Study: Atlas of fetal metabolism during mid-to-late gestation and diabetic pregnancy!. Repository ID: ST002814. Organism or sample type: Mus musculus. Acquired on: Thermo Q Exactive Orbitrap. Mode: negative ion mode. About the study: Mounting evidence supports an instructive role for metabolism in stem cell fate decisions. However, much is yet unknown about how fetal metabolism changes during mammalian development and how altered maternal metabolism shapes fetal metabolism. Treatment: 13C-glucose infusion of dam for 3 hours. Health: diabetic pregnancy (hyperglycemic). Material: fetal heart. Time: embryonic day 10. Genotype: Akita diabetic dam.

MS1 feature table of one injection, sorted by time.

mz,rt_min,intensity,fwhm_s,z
467.0019,12.14,1.7e4,26,-
241.0104,12.14,1.7e4,34,-
94.9696,12.14,1.7e4,51,-
118.9259,12.14,1.6e4,68,-
260.9181,12.14,1.5e4,125,-
367.0422,12.14,1.4e4,26,-
363.0215,12.14,1.4e4,20,-
389.0244,12.14,1.4e4,26,-
143.0817,12.14,1.3e4,20,-
379.0428,12.14,1.3e4,26,-
277.9245,12.14,1.3e4,107,-
165.0638,12.14,1.2e4,17,-
145.0734,12.14,1.2e4,17,-
140.9821,12.19,3.5e5,20,1
195.9055,12.19,8.5e4,58,-
272.8837,12.19,7.2e4,143,-
117.9277,12.19,6.1e4,78,-
192.9111,12.19,3.1e4,48,-
260.9104,12.19,2.8e4,146,-
259.9210,12.19,2.2e4,157,-
196.9027,12.19,2.2e4,65,-
184.9260,12.19,1.6e4,121,-
445.0066,12.19,1.3e4,23,-
309.0535,12.24,3.0e4,34,-
273.8835,12.24,1.7e4,135,-
276.9322,12.30,1.1e5,154,-
210.0042,12.30,8.5e4,17,-
138.9867,12.30,5.3e4,136,-
184.9521,12.30,2.8e4,128,-
182.9815,12.30,2.6e4,54,-
175.0243,12.30,2.6e4,20,-
166.0139,12.30,2.3e4,58,-
210.9917,12.35,2.5e4,20,-
131.9930,12.35,2.3e4,20,-
173.0083,12.35,1.9e4,17,-
302.9286,12.35,1.8e4,111,-
122.0238,12.35,1.5e4,186,-
187.0970,12.35,1.2e4,220,-
380.9061,12.41,2.2e4,107,-
185.0086,12.41,1.5e4,17,-
240.0516,12.41,1.2e4,17,-
112.0030,12.46,3.4e5,20,1
183.9883,12.46,2.1e5,20,-
302.0522,12.46,1.2e5,20,1
182.9367,12.46,1.0e5,48,-
198.9883,12.46,7.4e4,20,-
342.0445,12.46,6.3e4,20,-
341.1921,12.46,5.4e4,20,-
184.9325,12.46,3.3e4,17,-
225.9994,12.46,3.3e4,24,-
159.5268,12.46,3.2e4,17,-
364.0267,12.46,1.7e4,17,-
94.9549,12.46,1.2e4,114,-
253.0769,12.52,4.8e4,27,-
164.9833,12.52,4.4e4,97,-
173.0797,12.52,3.4e4,21,-
234.0045,12.52,3.0e4,21,-
467.1758,12.52,2.2e4,14,-
200.9507,12.52,1.5e4,125,-
391.0405,12.52,1.4e4,17,-
395.0481,12.52,1.3e4,24,-
131.0817,12.58,3.4e5,24,1
369.1982,12.58,1.7e5,20,1
347.2164,12.58,1.4e5,20,1
271.0818,12.58,1.2e5,31,-
293.0637,12.58,1.2e5,31,-
235.0789,12.58,1.0e5,31,-
229.0619,12.58,9.0e4,27,-
213.0841,12.58,7.7e4,24,-
178.0593,12.58,7.6e4,27,-
174.1013,12.58,7.3e4,24,-
384.1928,12.58,6.2e4,27,-
257.0871,12.58,5.3e4,31,-
373.0664,12.58,4.6e4,31,-
315.0454,12.58,3.8e4,34,-
391.1804,12.58,3.8e4,20,-
156.0771,12.58,3.6e4,20,-
521.3279,12.58,3.6e4,14,-
445.1936,12.58,3.4e4,20,-
252.0153,12.58,3.2e4,17,-
451.0437,12.58,3.1e4,27,-
355.0559,12.58,2.7e4,31,-
362.1485,12.58,2.6e4,31,-
455.0150,12.58,2.3e4,27,-
319.0491,12.58,2.1e4,27,-
104.9991,12.58,1.9e4,107,-
295.0429,12.58,1.8e4,27,-
293.0513,12.58,1.7e4,27,-
309.0285,12.58,1.6e4,20,-
222.0845,12.58,1.6e4,24,-
233.0304,12.58,1.6e4,27,-
385.1627,12.58,1.5e4,14,-
251.0531,12.58,1.5e4,27,-
407.0492,12.58,1.4e4,34,-
315.0330,12.58,1.3e4,31,-
391.1677,12.58,1.3e4,14,-
279.0691,12.63,6.6e4,27,-
301.0510,12.63,4.7e4,31,-
295.0339,12.63,4.1e4,27,-
211.0599,12.63,3.8e4,31,-
173.1278,12.63,3.1e4,24,-
173.0443,12.63,2.4e4,34,-
377.0379,12.63,2.3e4,31,-
173.1649,12.63,2.1e4,20,-
335.0266,12.63,2.1e4,31,-
185.0292,12.63,1.9e4,62,-
251.0945,12.63,1.9e4,24,-
173.1350,12.63,1.3e4,17,-
476.9969,12.63,1.3e4,27,-
183.0307,12.69,7.5e4,20,-
182.8991,12.69,5.2e4,41,-
242.9615,12.69,2.7e4,97,-
182.9838,12.69,1.4e4,58,-
198.9539,12.75,2.1e5,154,-
199.9534,12.75,2.4e4,143,-
173.0813,12.75,1.8e4,159,-
239.0198,12.75,1.4e4,34,-
182.8961,12.81,5.4e4,24,-
182.9266,12.81,2.3e4,56,-
278.9283,12.81,1.7e4,147,-
379.9094,12.81,1.3e4,86,-
197.9576,12.87,5.2e4,143,-
160.9689,12.87,2.9e4,143,-
187.1196,12.92,2.7e5,24,1
182.9963,12.92,4.4e4,10,-
209.1016,12.92,3.8e4,28,-
277.9316,12.92,2.3e4,168,-
264.9437,12.92,1.6e4,90,-
116.9061,12.92,1.3e4,167,-
117.0398,12.98,2.9e4,288,-
163.9868,12.98,2.2e4,86,-
182.0093,12.98,1.5e4,17,-
137.9903,12.98,1.4e4,133,-
378.8798,12.98,1.3e4,94,-
258.9214,13.04,1.2e5,179,-
220.9361,13.04,1.0e5,172,-
182.9912,13.04,9.8e4,56,-
275.9356,13.04,2.9e4,150,-
184.9348,13.04,2.7e4,38,-
316.9119,13.04,1.5e4,112,-
241.9652,13.04,1.5e4,83,-
94.9690,13.04,1.3e4,92,-
336.8989,13.09,5.3e4,193,1
257.9250,13.09,3.3e4,150,-
184.9891,13.09,3.3e4,72,-
300.9035,13.09,2.5e4,190,-
196.9757,13.15,1.5e5,21,-
298.9139,13.15,1.1e5,182,1
219.9398,13.15,3.0e4,140,-
260.9295,13.15,2.9e4,148,-
335.9025,13.15,1.5e4,178,-
112.9363,13.21,8.4e4,21,-
183.0304,13.21,8.2e4,15,-
297.9175,13.21,3.1e4,161,-
317.8744,13.21,2.1e4,21,-
319.8995,13.21,1.7e4,85,-
400.8618,13.21,1.4e4,89,-
95.0041,13.21,1.2e4,77,-
358.8806,13.27,2.2e4,100,-
209.0091,13.27,1.6e4,22,-
320.8962,13.33,5.0e4,135,-
214.9393,13.33,1.3e4,117,-
182.8971,13.39,7.0e4,40,-
184.9523,13.39,2.6e4,71,-
182.9798,13.45,3.6e4,65,-
184.9284,13.45,1.2e4,53,-
183.0280,13.51,7.4e4,36,-
398.8730,13.57,1.7e4,128,-
152.9704,13.57,1.5e4,138,-
168.9482,13.64,1.7e4,135,-
225.0040,13.69,6.2e4,22,-
176.9416,13.76,5.0e4,163,-
194.9398,13.76,3.0e4,153,-
193.1075,13.76,1.5e4,325,-
192.9192,13.81,4.4e4,146,-
241.9944,13.81,2.4e4,18,-
408.8912,13.81,1.5e4,128,-
76.9902,13.87,1.6e4,274,-
184.9375,13.87,1.4e4,96,-
218.9717,13.87,1.3e4,14,-
342.8655,13.87,1.3e4,18,-
118.9413,13.94,7.5e4,29,-
282.8560,13.94,4.9e4,29,-
182.9469,13.94,3.4e4,214,-
300.8541,13.94,2.3e4,25,-
378.8435,13.94,1.8e4,29,-
174.9406,13.94,1.5e4,135,-
278.8718,13.94,1.4e4,18,-
240.8961,13.94,1.3e4,25,-
260.8741,13.99,1.7e5,29,-
276.8479,13.99,1.8e4,22,-
358.8508,13.99,1.7e4,29,-
322.8484,13.99,1.7e4,25,-
294.8496,13.99,1.4e4,25,-
280.8608,13.99,1.2e4,22,-
94.9919,14.06,2.6e5,85,-
252.9993,14.06,5.9e4,18,-
380.8327,14.06,1.6e4,32,-
358.8382,14.11,4.2e4,29,-
182.9989,14.11,3.8e4,43,-
178.9147,14.11,2.7e4,18,-
384.8044,14.11,1.8e4,21,-
438.8171,14.11,1.6e4,29,-
186.9039,14.11,1.5e4,18,-
356.8051,14.11,1.3e4,21,-
158.9246,14.17,1.3e5,25,-
340.8402,14.17,1.3e5,25,-
362.8226,14.17,4.0e4,25,-
148.9611,14.17,2.9e4,142,-
380.8203,14.17,2.3e4,32,-
114.9507,14.17,2.2e4,277,-
180.9888,14.17,2.0e4,28,-
320.8625,14.17,1.3e4,25,-
235.9537,14.23,5.2e4,97,-
150.9373,14.23,2.1e4,149,-
94.9694,14.23,1.5e4,60,-
416.8345,14.23,1.5e4,111,-
234.9263,14.23,1.3e4,100,-
90.9703,14.29,2.2e5,349,-
172.9762,14.29,1.6e4,146,-
406.9028,14.35,8.0e4,79,1
268.0716,14.35,2.8e4,142,-
190.9185,14.35,1.9e4,138,-
184.8952,14.35,1.8e4,43,-
185.0290,14.35,1.7e4,39,-
236.9216,14.35,1.5e4,160,-
167.9437,14.35,1.2e4,146,-
165.9427,14.41,2.1e4,163,-
156.9390,14.41,1.8e4,146,-
388.8541,14.41,1.3e4,100,-
250.9480,14.47,2.0e5,125,-
134.9601,14.47,5.4e4,200,-
154.9590,14.47,4.7e4,132,-
280.9044,14.47,3.3e4,193,-
182.9278,14.47,2.3e4,64,-
132.9834,14.47,2.3e4,131,-
256.8908,14.47,2.2e4,136,-
242.9786,14.47,2.2e4,14,-
215.0471,14.47,1.7e4,163,-
305.9948,14.47,1.6e4,142,-
430.8735,14.47,1.5e4,86,-
152.9828,14.47,1.4e4,122,-
198.9492,14.47,1.2e4,121,-
328.9254,14.53,1.6e5,114,1
314.8865,14.53,8.4e4,114,-
74.9927,14.53,7.3e4,277,-
251.9475,14.53,2.4e4,111,-
252.9443,14.53,2.0e4,89,-
315.8859,14.53,1.8e4,118,-
290.0171,14.53,1.5e4,142,-
154.9715,14.53,1.4e4,85,-
182.8989,14.59,6.9e4,36,-
332.8971,14.59,3.3e4,103,-
392.8643,14.59,3.1e4,89,-
214.9336,14.59,2.0e4,132,-
172.9167,14.65,2.7e4,153,-
255.9190,14.65,1.6e4,107,-
198.9085,14.65,1.4e4,21,-
242.9140,14.65,1.3e4,142,-
206.0465,14.71,8.7e4,166,-
398.8246,14.71,8.2e4,25,-
188.9542,14.71,2.4e4,149,-
420.8069,14.71,2.1e4,18,-
238.9486,14.71,1.5e4,132,-
209.8930,14.71,1.4e4,25,-
173.9695,14.71,1.3e4,103,-
172.9698,14.77,1.8e5,132,-
414.8456,14.77,2.5e4,107,-
258.8921,14.77,2.5e4,149,-
372.8769,14.77,2.0e4,64,-
184.9302,14.77,1.9e4,60,-
330.9139,14.77,1.6e4,149,-
256.9163,14.77,1.3e4,100,-
95.0038,14.77,1.2e4,57,-
156.9424,14.82,2.3e5,160,-
140.9647,14.82,1.4e5,163,1
250.0370,14.82,7.2e4,167,-
336.8687,14.82,3.5e4,128,-
221.1821,14.82,1.4e4,256,-
232.9370,14.82,1.3e4,93,-
254.9194,14.88,1.3e5,114,-
276.9019,14.88,2.6e4,67,-
234.9326,14.88,1.8e4,110,-
182.9371,14.94,9.8e4,74,-
158.9753,14.94,2.7e4,166,-
189.9582,14.94,2.2e4,85,-
94.9696,14.94,1.5e4,49,-
220.8871,14.94,1.5e4,71,-
354.8793,15.00,5.6e4,81,1
272.0192,15.00,2.9e4,85,-
436.8278,15.00,1.9e4,46,-
182.9421,15.00,1.5e4,32,-
542.7923,15.00,1.3e4,28,-
184.9873,15.06,3.1e4,32,-
181.9584,15.06,1.8e4,74,-
346.8777,15.06,1.5e4,46,-
227.9159,15.06,1.5e4,42,-
182.9996,15.12,3.0e4,39,-
442.8319,15.12,1.9e4,32,-
184.9269,15.12,1.4e4,103,-
222.9150,15.18,1.8e5,95,-
182.9915,15.18,9.3e4,35,-
312.0117,15.18,6.3e4,55,-
288.8958,15.18,3.7e4,67,-
206.9372,15.18,3.3e4,74,-
240.8901,15.18,2.4e4,135,-
248.9278,15.18,2.3e4,49,-
410.8248,15.18,2.0e4,25,-
271.9084,15.18,1.9e4,53,-
280.8738,15.18,1.8e4,74,-
231.9152,15.18,1.8e4,71,-
260.8802,15.18,1.5e4,35,-
156.9544,15.18,1.4e4,142,-
180.9576,15.24,1.3e5,121,-
194.9520,15.24,1.0e5,99,-
182.9379,15.24,9.0e4,37,-
376.8610,15.24,4.7e4,49,-
234.9449,15.24,3.7e4,46,-
184.9894,15.24,3.1e4,42,-
342.8734,15.24,2.7e4,49,-
344.8533,15.24,2.3e4,49,-
520.8102,15.24,2.2e4,39,-
360.8884,15.24,2.0e4,159,-
224.9478,15.24,1.7e4,136,-
432.8160,15.24,1.5e4,17,-
326.8521,15.24,1.4e4,35,-
282.9060,15.24,1.4e4,64,-
258.9481,15.24,1.4e4,32,-
304.8611,15.24,1.3e4,89,-
204.9130,15.30,2.3e5,49,-
182.9557,15.30,8.9e4,110,-
262.9085,15.30,6.6e4,45,-
306.8978,15.30,4.9e4,52,-
182.9794,15.30,2.9e4,42,-
72.9686,15.30,2.7e4,159,-
260.9236,15.30,2.4e4,42,-
247.9121,15.30,2.3e4,39,-
280.8826,15.30,2.2e4,42,-
156.9513,15.30,2.0e4,60,-
206.9111,15.30,1.5e4,35,-
332.8739,15.30,1.3e4,28,-
386.8475,15.30,1.2e4,39,-
244.9060,15.35,1.7e5,38,-
246.9301,15.35,1.4e5,56,-
224.9157,15.35,1.1e5,52,-
312.9023,15.35,6.3e4,45,-
426.8567,15.35,3.1e4,32,-
286.9230,15.35,2.7e4,28,-
316.8937,15.35,1.9e4,32,-
346.8452,15.35,1.7e4,35,-
323.8747,15.35,1.6e4,32,-
235.1214,15.35,1.6e4,67,-
229.9509,15.35,1.5e4,60,-
346.8546,15.35,1.5e4,35,-
235.9046,15.35,1.4e4,42,-
386.8630,15.35,1.4e4,32,-
343.8709,15.35,1.3e4,21,-
310.8781,15.41,1.6e5,34,-
350.8705,15.41,1.3e5,27,-
328.8795,15.41,1.1e5,38,-
264.9088,15.41,8.0e4,42,-
352.8946,15.41,5.9e4,34,-
330.8810,15.41,5.5e4,30,-
377.9834,15.41,4.7e4,35,-
300.9170,15.41,4.0e4,24,-
500.8143,15.41,3.4e4,13,-
146.9652,15.41,3.0e4,39,-
448.8372,15.41,2.9e4,17,-
291.8957,15.47,1.2e5,13,-
344.8771,15.47,1.2e5,17,-
303.9027,15.47,1.1e5,13,-
356.8854,15.47,1.1e5,17,-
364.8733,15.47,1.0e5,17,-
311.8915,15.47,1.0e5,13,-
394.8507,15.47,9.1e4,24,-
336.8891,15.47,8.8e4,17,-
182.9568,15.47,8.7e4,16,-
370.8729,15.47,7.8e4,17,-
436.8449,15.47,7.2e4,13,-
456.8348,15.47,7.1e4,13,-
250.9207,15.47,7.0e4,17,-
434.8429,15.47,5.8e4,30,-
239.9297,15.47,5.4e4,17,-
418.8666,15.47,4.3e4,17,-
304.9015,15.47,4.0e4,13,-
258.9095,15.47,3.6e4,13,-
458.8283,15.47,3.3e4,10,-
606.7799,15.47,3.1e4,10,-
562.7992,15.47,3.0e4,17,-
238.9132,15.47,3.0e4,17,-
417.8563,15.52,9.9e4,13,-
450.8422,15.52,9.7e4,13,-
397.8613,15.52,9.6e4,46,-
373.8857,15.52,9.0e4,13,-
495.8354,15.52,7.5e4,20,-
523.8198,15.52,7.2e4,13,-
409.8676,15.52,7.1e4,16,-
503.8240,15.52,6.9e4,13,-
366.8859,15.52,6.6e4,17,-
462.8494,15.52,6.1e4,13,-
